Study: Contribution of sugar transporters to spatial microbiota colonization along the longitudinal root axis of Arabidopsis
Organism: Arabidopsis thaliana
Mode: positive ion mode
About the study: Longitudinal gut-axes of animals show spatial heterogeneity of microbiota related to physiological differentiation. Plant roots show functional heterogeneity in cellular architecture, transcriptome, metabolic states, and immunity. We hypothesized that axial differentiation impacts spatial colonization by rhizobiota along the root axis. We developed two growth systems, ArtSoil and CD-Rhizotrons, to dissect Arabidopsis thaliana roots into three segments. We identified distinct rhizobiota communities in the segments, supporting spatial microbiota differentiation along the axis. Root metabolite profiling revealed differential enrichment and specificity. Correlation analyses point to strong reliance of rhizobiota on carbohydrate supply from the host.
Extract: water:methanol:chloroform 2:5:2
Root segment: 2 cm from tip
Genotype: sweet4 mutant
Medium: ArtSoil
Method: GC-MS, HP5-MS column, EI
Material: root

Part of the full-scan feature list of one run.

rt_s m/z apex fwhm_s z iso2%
308 163.0 3.9e4 1 1 14
309 176.1 2.7e4 1 1 -
309 151.0 1.7e5 1 1 8
309 258.0 4.0e4 1 1 9
309 204.1 3.4e4 1 1 10
310 171.1 5.1e5 1 1 8
310 186.1 3.2e4 1 1 9
310 155.0 1.8e4 1 1 -
318 85.1 1.8e4 2 - -
320 184.0 1.9e5 2 1 4
320 214.0 8.3e4 1 1 4
320 229.1 3.2e4 1 1 7
320 103.0 2.7e4 1 - -
320 143.0 2.3e4 1 1 7
322 73.1 4.6e5 2 1 21
322 200.1 4.1e5 1 1 5
322 108.0 5.1e4 1 1 -
322 89.0 5.0e4 1 - -
322 199.0 4.1e4 2 - -
322 88.0 3.4e4 2 - -
322 80.0 2.9e4 1 - -
322 81.0 2.0e4 1 - -
322 157.0 1.8e4 1 1 -
322 119.0 1.6e4 2 - -
324 191.1 5.2e4 1 1 9
324 103.0 3.3e4 1 - -
325 281.0 7.9e4 1 1 17
325 221.1 9.7e4 1 1 13
325 263.1 2.5e4 1 1 -
325 160.0 1.9e4 1 1 7
327 126.0 2.6e4 1 - -
327 216.0 2.1e4 1 1 6
329 132.0 2.1e4 2 - -
331 71.1 5.1e4 1 - -
331 85.1 3.9e4 1 - -
331 70.1 1.9e4 2 - -
335 113.0 3.9e4 2 1 -
338 281.0 2.9e4 1 1 18
340 104.0 2.5e4 1 - -
340 85.1 2.4e4 2 - -
340 89.0 2.3e4 1 1 -
340 119.0 1.9e4 1 1 5
346 71.1 5.7e4 1 - -
346 70.1 2.1e4 2 - -
346 113.1 1.7e4 1 1 -
350 102.1 4.2e4 3 - -
353 131.1 6.2e4 2 - -
357 152.0 1.7e5 1 1 4
357 166.0 2.5e4 1 - -
357 167.1 2.3e4 1 1 5
358 207.0 1.7e5 1 1 12
358 295.1 5.1e4 1 1 19
369 85.1 5.9e4 1 - -
369 84.1 2.0e4 2 - -
369 71.1 7.5e4 2 - -
369 70.1 2.1e4 2 - -
370 207.0 4.6e5 1 1 12
370 191.0 2.5e4 1 1 -
370 73.1 2.3e5 2 1 -
370 295.1 1.4e5 1 1 18
370 279.1 1.6e4 1 1 25
371 199.0 6.5e4 1 1 5
373 71.1 2.7e4 2 - -
373 85.1 2.2e4 1 - -
373 117.1 1.8e5 1 1 5
373 191.1 5.2e4 1 1 8
373 190.1 4.7e4 1 - -
373 66.0 2.2e4 2 - -
373 219.1 2.0e4 1 1 10
373 133.0 1.7e4 2 - -
379 173.1 2.2e4 1 1 -
390 72.1 4.6e4 2 - -
397 201.1 5.2e4 1 1 5
397 83.1 1.7e4 1 - -
398 71.1 3.7e4 2 - -
398 85.1 2.3e4 1 - -
401 187.1 4.7e4 1 1 5
401 103.0 3.4e4 1 1 17
401 116.1 2.0e5 1 1 5
412 102.1 8.0e4 1 1 5
413 154.1 4.3e4 1 - -
413 169.1 4.3e4 1 1 -
413 97.1 3.8e4 1 1 6
413 83.1 3.7e4 1 1 -
413 87.1 2.0e4 1 - -
413 126.1 1.8e4 2 - -
415 281.0 2.8e4 1 1 19
417 83.1 3.8e4 1 - -
417 97.1 3.5e4 1 1 -
417 169.1 4.1e4 1 1 -
417 154.1 4.0e4 1 1 -
417 87.1 1.8e4 1 - -
420 84.1 6.8e4 2 1 -
420 265.1 5.7e4 2 1 6
420 226.1 3.9e4 2 1 4
420 183.1 3.6e4 2 - -
420 142.1 1.9e4 2 - -
420 211.1 1.9e4 2 - -
425 152.0 6.0e4 2 1 5
425 167.0 2.1e4 2 1 5
428 100.0 2.4e5 2 1 21
428 70.0 5.6e4 2 - -
428 118.0 3.4e4 2 - -
428 175.0 2.7e4 1 - -
428 61.0 2.2e4 2 1 -
428 71.1 2.0e4 2 - -
428 147.1 4.0e6 2 1 9
428 73.1 2.2e6 2 1 10
428 133.0 1.4e6 1 1 8
428 220.1 1.1e6 2 1 9
428 235.1 1.1e6 2 1 9
428 146.1 5.8e5 1 - -
428 160.0 3.6e5 1 1 24
428 86.0 2.9e5 1 1 16
428 72.1 2.5e5 2 - -
428 131.0 2.3e5 2 - -
428 89.0 2.2e5 1 1 6
428 103.0 2.0e5 1 1 14
428 205.1 1.8e5 2 1 10
428 190.1 1.7e5 2 1 9
428 174.0 1.2e5 2 - -
428 117.0 8.4e4 2 - -
428 132.0 8.2e4 1 - -
428 119.0 7.1e4 2 1 9
428 163.0 7.0e4 1 - -
428 130.0 5.0e4 2 - -
428 115.0 4.1e4 2 - -
428 66.1 3.5e4 2 - -
428 116.0 2.8e4 2 - -
428 144.0 2.2e4 2 - -
428 188.0 1.7e4 2 - -
428 158.0 1.7e4 2 - -
429 155.0 2.8e4 1 1 12
429 355.1 2.4e4 1 1 24
429 267.0 2.0e4 1 1 19
432 71.1 1.8e4 2 - -
436 86.1 6.8e4 1 1 -
448 180.1 2.4e4 1 1 5
451 70.1 2.7e4 2 - -
451 86.1 5.1e4 1 1 -
451 281.0 1.4e5 2 1 18
451 369.1 5.1e4 2 1 26
454 241.0 8.5e4 1 1 9
461 132.1 4.4e5 1 1 -
461 73.1 2.9e5 2 1 -
461 89.0 5.7e4 2 1 7
461 102.0 3.7e4 1 - -
461 176.1 2.3e4 1 1 8
461 211.0 2.3e4 1 1 8
464 99.1 2.2e4 1 - -
464 71.1 1.4e5 1 - -
464 85.1 8.7e4 1 1 -
464 70.1 2.9e4 1 - -
464 170.2 2.4e4 1 1 -
464 98.1 2.2e4 1 - -
464 84.1 2.1e4 1 - -
464 113.1 1.7e4 1 1 -
474 71.1 1.7e4 2 - -
475 228.1 2.5e5 1 1 5
475 73.1 1.8e5 2 1 -
475 184.0 1.1e5 2 1 5
475 134.0 8.1e4 2 1 22
475 110.0 6.7e4 1 1 -
478 281.0 3.0e4 2 1 16
479 144.1 2.4e5 1 1 6
480 218.1 5.8e4 1 1 9
490 281.0 1.2e5 1 1 18
490 369.1 4.0e4 1 1 25
491 171.1 1.3e5 2 1 14
491 189.1 1.0e5 2 - -
491 99.0 2.7e4 2 - -
491 146.1 1.7e4 2 - -
497 73.1 8.2e4 2 - -
497 117.1 4.2e4 1 1 13
497 116.0 2.0e4 1 - -
497 131.1 5.9e4 2 1 13
499 179.0 5.0e4 1 1 6
499 105.0 2.5e4 2 - -
499 135.0 2.5e4 1 1 7
500 110.0 2.2e4 1 1 -
505 66.1 1.8e4 2 - -
505 175.1 6.0e5 1 1 1
505 190.1 1.1e5 1 1 1
505 91.0 2.6e4 2 1 7
505 65.1 1.9e4 2 - -
507 132.1 2.6e4 2 - -
507 116.0 2.1e4 2 - -
507 85.1 2.9e4 2 - -
507 71.1 2.1e4 2 - -
507 117.0 1.7e4 4 - -
508 201.1 2.7e4 1 1 6
510 131.0 2.5e4 2 - -
511 84.1 3.4e4 1 - -
514 174.1 2.0e5 1 1 8
514 100.0 2.3e4 2 1 10
514 86.0 1.7e4 2 - -
517 158.1 1.3e5 1 1 5
518 71.1 5.0e4 2 - -
518 85.1 3.9e4 2 - -
519 218.1 3.0e4 1 - -
519 299.1 8.4e6 2 - -
519 205.1 2.0e5 2 1 -
519 116.0 1.7e4 2 - -
519 147.1 5.6e5 2 1 11
519 117.0 8.5e4 2 1 -
519 103.0 6.9e4 2 - -
519 121.0 5.6e4 2 1 27
519 105.0 3.7e4 2 - -
519 197.0 2.4e4 2 1 9
519 87.0 1.9e4 2 - -
519 239.0 1.7e4 2 1 29
520 300.1 4.1e6 2 - -
520 314.1 3.2e6 2 1 15
520 301.1 2.3e6 2 1 5
520 73.1 1.9e6 2 1 7
520 283.1 9.9e5 2 1 15
520 207.0 7.8e5 2 1 17
520 133.0 6.0e5 2 1 -
520 193.0 5.5e5 2 1 21
520 191.0 4.4e5 2 1 -
520 211.0 4.1e5 2 1 9
520 225.0 3.6e5 2 1 -
520 135.0 2.2e5 2 1 -
520 131.0 1.7e5 2 - -
520 189.0 1.3e5 2 1 -
520 269.0 1.2e5 2 1 13
520 227.0 1.2e5 2 1 7
520 151.0 1.1e5 2 1 14
520 221.1 1.1e5 2 1 19
520 115.0 8.2e4 2 - -
520 119.0 8.0e4 2 - -
520 181.0 7.8e4 2 1 24
520 137.0 6.7e4 2 1 9
520 177.0 6.4e4 2 - -
520 179.0 6.1e4 2 1 -
520 165.0 5.3e4 2 1 -
520 253.0 5.2e4 2 1 -
520 267.0 4.8e4 2 1 -
520 77.0 4.4e4 3 - -
520 255.0 4.0e4 2 1 14
520 132.1 3.3e4 2 - -
520 163.0 2.9e4 2 - -
520 166.9 2.9e4 2 1 13
520 178.0 1.9e4 2 - -
520 61.0 1.9e4 2 1 15
520 107.0 1.7e4 2 1 24
520 145.0 1.7e4 2 - -
530 180.0 2.6e4 1 1 5
532 158.1 1.0e5 1 1 5
532 218.1 2.3e4 1 - -
534 102.1 2.4e4 1 - -
535 142.1 3.6e4 2 1 5
541 174.1 9.1e4 1 1 9
542 248.1 2.3e4 2 - -
542 147.1 4.4e5 2 1 8
542 73.1 1.0e5 2 1 -
542 172.0 1.8e4 1 - -
542 247.1 6.0e4 1 - -
546 341.0 3.5e4 2 1 25
546 429.1 1.7e4 1 1 -
548 71.1 2.3e4 2 - -
563 245.0 3.2e4 1 1 10
570 215.1 3.3e4 2 1 7
571 73.1 5.2e4 2 - -
571 145.1 3.9e5 1 1 -
571 115.1 3.8e5 1 1 6
571 97.1 3.5e5 1 1 4
571 127.1 2.1e5 2 - -
571 129.1 1.5e5 2 1 17
571 69.1 1.1e5 2 1 -
571 111.1 8.0e4 1 1 28
571 128.1 7.6e4 1 - -
571 109.1 7.1e4 1 - -
571 72.1 4.7e4 2 - -
571 71.1 4.5e4 2 - -
571 83.1 3.5e4 1 - -
571 87.1 3.1e4 1 1 21
571 85.1 2.5e4 2 - -
571 201.2 2.5e4 1 1 3
571 84.1 2.5e4 1 - -
571 114.1 2.3e4 1 - -
573 241.1 2.8e4 1 1 11
576 193.1 1.7e4 2 1 7
576 204.1 1.4e6 1 1 9
576 218.1 8.4e5 1 1 9
576 73.1 4.4e5 1 1 -
576 147.1 2.9e5 2 1 11
576 100.1 1.5e5 1 - -
576 188.1 1.3e5 2 - -
576 278.1 9.5e4 2 1 14
576 306.1 7.0e4 1 1 12
576 189.1 5.4e4 1 - -
576 116.0 4.8e4 1 - -
576 216.1 4.4e4 2 - -
576 133.0 4.3e4 1 - -
576 117.0 3.0e4 2 - -
576 114.1 2.7e4 2 - -
576 131.0 2.4e4 2 - -
576 101.1 2.3e4 1 - -
576 132.0 2.3e4 2 - -
576 190.1 2.1e4 1 - -
576 103.0 2.0e4 1 1 17
576 130.0 1.8e4 2 - -
579 156.1 8.9e4 1 1 4
583 141.1 3.2e4 2 1 5
589 116.0 1.7e4 1 - -
589 117.1 1.1e5 1 1 5
589 73.1 9.5e4 2 1 -
589 306.1 5.4e4 2 1 16
589 234.1 3.2e4 1 1 9
589 233.1 2.8e4 2 - -
589 143.1 2.6e4 1 - -
590 201.1 2.6e4 1 1 -
594 117.1 1.3e5 1 1 6
594 101.1 5.7e4 1 1 11
594 100.1 2.9e4 1 - -
594 131.0 2.1e4 2 - -
594 130.0 1.7e4 2 - -
594 218.1 2.6e5 1 - -
594 219.1 2.5e5 1 1 10
594 73.1 2.0e5 2 1 -
594 291.1 1.0e5 1 - -
594 292.1 6.3e4 1 - -
594 128.1 3.4e4 2 - -
594 129.0 2.9e4 1 - -
594 293.1 2.6e4 1 1 6
594 203.1 2.2e4 1 - -
594 320.1 2.1e4 1 1 13
594 202.1 2.1e4 1 - -
594 133.0 1.7e4 2 - -
594 71.1 8.4e4 2 1 -
594 85.1 6.4e4 2 1 10
594 99.1 2.1e4 2 - -
594 70.1 1.7e4 2 - -
600 221.1 4.5e4 2 1 13
600 281.0 1.7e4 2 1 -
602 201.1 3.0e4 2 1 6
613 73.1 4.2e4 3 1 -
613 160.1 3.7e4 1 1 -
613 130.0 1.7e4 2 - -
624 218.1 1.9e4 1 1 10
647 155.1 2.4e4 2 1 6
653 281.0 1.6e4 2 1 19
655 73.1 4.4e5 2 1 15
656 147.1 5.2e5 2 1 10
656 233.1 2.4e5 2 1 9
656 245.0 1.2e5 2 1 11
656 189.1 9.4e4 2 - -
656 190.1 7.8e4 2 - -
656 133.0 6.7e4 2 - -
656 191.1 6.4e4 2 1 8
656 175.0 5.4e4 2 1 18
656 335.1 5.1e4 2 1 18
656 307.1 4.4e4 2 1 12
656 101.0 3.8e4 2 1 15
656 265.1 3.7e4 2 1 16
656 217.1 3.4e4 2 1 17
656 117.0 2.9e4 2 1 17
656 263.1 2.7e4 2 - -
656 131.0 2.5e4 2 - -
656 171.0 2.5e4 2 1 18
656 306.1 2.0e4 2 - -
656 319.1 1.8e4 2 1 15
662 73.1 4.6e4 2 1 -
662 117.1 2.8e4 2 1 11
662 116.1 1.9e4 2 - -
667 159.1 1.4e5 2 1 5
667 155.1 7.6e4 2 1 5
667 83.1 7.5e4 2 1 -
667 97.1 7.2e4 2 1 7
667 75.0 6.1e4 2 1 -
667 143.0 4.6e4 2 1 25
667 69.0 3.5e4 2 - -
667 139.1 2.8e4 2 1 -
667 125.1 1.9e4 2 - -
667 73.1 8.9e4 2 1 -
667 216.1 5.4e4 2 1 6
667 245.1 4.7e4 2 1 7
667 215.1 4.5e4 2 - -
667 117.0 2.9e4 2 1 10
667 231.1 2.1e4 2 1 8
667 213.1 1.9e4 2 - -
667 111.1 1.8e4 2 1 -
667 127.1 1.7e4 3 - -
668 191.1 3.0e4 2 1 10
674 176.1 3.0e4 2 1 10
674 217.1 4.1e4 1 - -
675 232.1 4.5e5 2 1 9
675 218.1 8.3e4 2 1 9
675 100.1 6.2e4 2 1 7
675 202.0 3.7e4 2 1 25
675 188.1 3.5e4 2 - -
675 117.0 1.9e4 2 1 16
675 133.0 1.8e4 3 - -
675 73.1 2.2e5 3 1 -
676 156.1 6.9e5 2 1 5
676 230.1 6.0e4 2 1 -
676 258.1 8.2e4 2 1 9
677 84.0 4.0e4 2 1 -
680 174.1 1.5e5 2 1 9
